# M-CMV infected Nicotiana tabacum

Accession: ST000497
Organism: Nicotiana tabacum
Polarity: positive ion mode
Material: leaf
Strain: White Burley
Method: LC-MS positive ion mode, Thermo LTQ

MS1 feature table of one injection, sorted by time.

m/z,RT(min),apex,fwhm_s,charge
818.6,6.08,2.7e4,4,-
819.7,6.08,2.4e4,3,1
982.9,6.08,2.3e4,2,-
760.3,6.08,2.1e4,3,1
719.9,6.08,2.1e4,6,-
206.2,6.08,2.0e4,4,-
977.7,6.08,2.0e4,5,-
648.3,6.08,1.6e4,3,1
358.4,6.08,1.6e4,2,-
749.8,6.08,1.5e4,4,1
854.1,6.08,1.5e4,7,-
577.6,6.08,1.4e4,2,-
858.5,6.08,1.3e4,5,-
290.3,6.08,1.2e4,6,-
949.7,6.08,1.2e4,3,-
607.9,6.08,1.2e4,2,-
757.7,6.08,1.2e4,4,-
731.4,6.08,1.2e4,3,-
463.6,6.08,1.1e4,3,-
429.5,6.08,1.1e4,4,-
985.6,6.08,1.1e4,5,-
337.5,6.08,1.0e4,2,-
632.6,6.08,9.5e3,3,-
992.0,6.08,9.5e3,4,-
357.3,6.08,9.5e3,3,-
986.9,6.08,9.0e3,3,-
758.3,6.08,8.9e3,4,-
331.4,6.08,8.8e3,10,-
702.6,6.09,5.2e4,6,-
970.0,6.09,4.7e4,2,1
882.9,6.09,4.1e4,6,1
878.2,6.09,3.9e4,4,-
877.0,6.09,3.8e4,3,-
880.9,6.09,3.6e4,6,-
715.6,6.09,3.3e4,5,-
683.0,6.09,2.8e4,2,-
594.6,6.09,2.8e4,2,-
683.8,6.09,2.8e4,3,-
209.2,6.09,2.6e4,4,-
854.9,6.09,2.6e4,3,-
919.0,6.09,2.6e4,5,-
938.9,6.09,2.4e4,4,-
833.9,6.09,2.2e4,2,-
640.6,6.09,2.2e4,4,-
911.7,6.09,2.1e4,7,-
619.7,6.09,2.1e4,3,1
997.1,6.09,2.0e4,5,-
981.0,6.09,2.0e4,3,-
893.8,6.09,1.9e4,3,-
861.7,6.09,1.9e4,5,-
913.9,6.09,1.8e4,4,-
693.2,6.09,1.8e4,2,-
973.8,6.09,1.7e4,5,1
747.9,6.09,1.7e4,3,-
662.9,6.09,1.6e4,4,-
824.6,6.09,1.6e4,5,-
635.7,6.09,1.6e4,3,-
637.8,6.09,1.6e4,2,-
105.2,6.09,1.5e4,2,-
606.9,6.09,1.5e4,3,-
994.8,6.09,1.4e4,4,-
709.0,6.09,1.3e4,3,-
852.8,6.09,1.3e4,6,-
698.9,6.09,1.2e4,7,-
992.8,6.09,1.2e4,3,-
964.6,6.09,1.2e4,3,-
762.5,6.09,1.1e4,3,-
896.7,6.09,1.0e4,8,-
847.8,6.09,9.6e3,4,-
730.7,6.09,9.1e3,10,-
988.7,6.09,8.7e3,5,-
848.9,6.09,4.9e4,3,1
591.8,6.09,4.5e4,3,-
705.0,6.09,3.7e4,3,-
951.9,6.09,3.7e4,3,1
617.8,6.09,3.1e4,3,-
855.8,6.09,3.1e4,2,-
862.7,6.09,3.0e4,3,1
210.2,6.09,3.0e4,3,-
998.0,6.09,2.9e4,3,1
834.8,6.09,2.9e4,5,-
929.8,6.09,2.9e4,5,1
794.7,6.09,2.8e4,3,-
639.6,6.09,2.6e4,4,-
960.1,6.09,2.6e4,2,-
859.9,6.09,2.5e4,3,1
901.7,6.09,2.3e4,2,-
829.7,6.09,2.3e4,5,1
462.3,6.09,2.1e4,5,-
633.9,6.09,2.0e4,3,-
822.9,6.09,1.8e4,3,-
208.2,6.09,1.8e4,4,-
836.8,6.09,1.8e4,6,-
852.2,6.09,1.8e4,2,-
842.7,6.09,1.7e4,2,1
956.8,6.09,1.7e4,5,-
763.8,6.09,1.7e4,4,1
946.0,6.09,1.7e4,3,-
695.8,6.09,1.7e4,4,-
923.0,6.09,1.7e4,5,-
